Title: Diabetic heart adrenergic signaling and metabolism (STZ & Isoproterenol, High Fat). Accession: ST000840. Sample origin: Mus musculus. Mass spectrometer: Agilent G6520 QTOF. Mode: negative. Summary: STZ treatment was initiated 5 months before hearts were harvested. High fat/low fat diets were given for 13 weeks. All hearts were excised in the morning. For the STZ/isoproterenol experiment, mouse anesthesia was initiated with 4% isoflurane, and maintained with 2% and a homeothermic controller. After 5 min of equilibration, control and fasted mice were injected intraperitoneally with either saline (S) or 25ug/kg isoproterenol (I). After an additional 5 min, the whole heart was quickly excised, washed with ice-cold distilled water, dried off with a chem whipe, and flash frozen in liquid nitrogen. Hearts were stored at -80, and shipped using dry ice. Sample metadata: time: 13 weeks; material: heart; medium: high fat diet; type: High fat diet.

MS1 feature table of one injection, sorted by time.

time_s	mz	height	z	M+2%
773	288.790	9.7e2	-	-
773	461.249	9.6e2	-	-
773	496.690	9.5e2	-	-
773	247.027	9.4e2	-	-
774	292.812	3.5e3	-	-
774	490.675	1.2e3	-	-
774	414.745	1.1e3	-	-
775	180.940	1.4e3	-	-
775	230.899	1.2e3	-	-
775	434.713	1.2e3	-	-
775	232.080	8.9e2	-	-
775	430.718	8.4e2	-	-
776	358.782	2.7e3	-	-
776	338.062	9.9e2	-	-
776	819.563	9.7e2	-	-
776	488.676	9.3e2	-	-
777	310.779	3.4e3	-	-
777	959.938	1.6e3	-	-
777	352.767	1.6e3	-	-
777	506.644	1.0e3	-	-
778	290.073	1.5e3	1	-
778	252.878	9.6e2	-	-
779	195.039	2.8e3	-	-
779	114.971	1.8e3	-	-
781	366.743	1.7e3	-	-
782	392.771	9.5e2	-	-
783	156.903	1.9e3	-	-
783	196.912	1.6e3	-	-
784	296.803	2.3e3	-	-
784	461.257	9.5e2	-	-
784	140.929	9.1e2	-	-
785	350.769	2.0e3	-	-
785	885.513	9.7e2	-	-
785	172.991	9.2e2	-	-
786	790.503	1.4e3	-	-
786	370.733	1.4e3	-	-
786	384.710	1.1e3	-	-
788	370.740	1.2e3	-	-
788	828.953	8.8e2	-	-
789	487.259	1.5e3	-	-
789	517.260	8.5e2	-	-
790	470.233	9.9e2	-	-
790	819.556	9.4e2	-	-
791	117.011	1.6e3	-	-
791	489.253	1.1e3	-	-
792	282.238	1.5e3	-	-
792	334.808	1.2e3	-	-
792	828.959	9.2e2	-	-
793	241.080	2.0e3	-	-
793	260.100	1.8e3	-	-
793	325.078	1.3e3	-	-
793	433.273	1.0e3	-	-
793	529.266	1.0e3	-	-
793	230.895	9.7e2	-	-
793	407.259	8.5e2	-	-
794	212.863	1.2e3	-	-
794	503.248	9.7e2	-	-
795	461.258	8.8e2	-	-
796	336.796	1.1e3	-	-
797	362.031	1.2e3	-	-
798	116.027	1.7e3	-	-
798	503.251	1.1e3	-	-
798	416.741	1.0e3	-	-
798	94.973	1.0e3	-	-
798	376.764	9.8e2	-	-
798	286.791	9.0e2	-	-
798	386.708	9.0e2	-	-
799	350.771	1.4e3	-	-
799	304.760	9.1e2	-	-
800	434.715	9.5e2	-	-
801	408.736	8.3e2	-	-
802	433.274	1.0e3	-	-
802	270.839	9.5e2	-	-
802	302.764	8.3e2	-	-
803	304.762	1.2e3	-	-
804	501.239	8.4e2	-	-
806	862.428	1.1e3	1	-
807	192.944	9.4e2	-	-
808	820.536	9.6e2	1	-
810	270.830	1.0e3	-	-
810	501.245	8.3e2	-	-
813	278.833	2.0e3	-	-
813	414.748	8.6e2	-	-
814	312.778	1.5e3	-	-
814	247.027	9.4e2	-	-
815	196.909	1.1e3	-	-
815	172.994	9.9e2	-	-
816	212.862	1.3e3	-	-
818	198.892	8.7e2	-	-
819	282.236	1.2e3	-	-
821	131.037	1.1e3	-	-
822	196.910	1.0e3	-	-
822	248.959	9.1e2	-	-
823	60.988	2.1e3	-	-
823	370.735	1.1e3	-	-
823	790.499	1.1e3	-	-
823	270.831	9.3e2	-	-
824	333.043	2.3e3	-	-
824	204.964	1.6e3	-	-
825	374.762	9.6e2	-	-
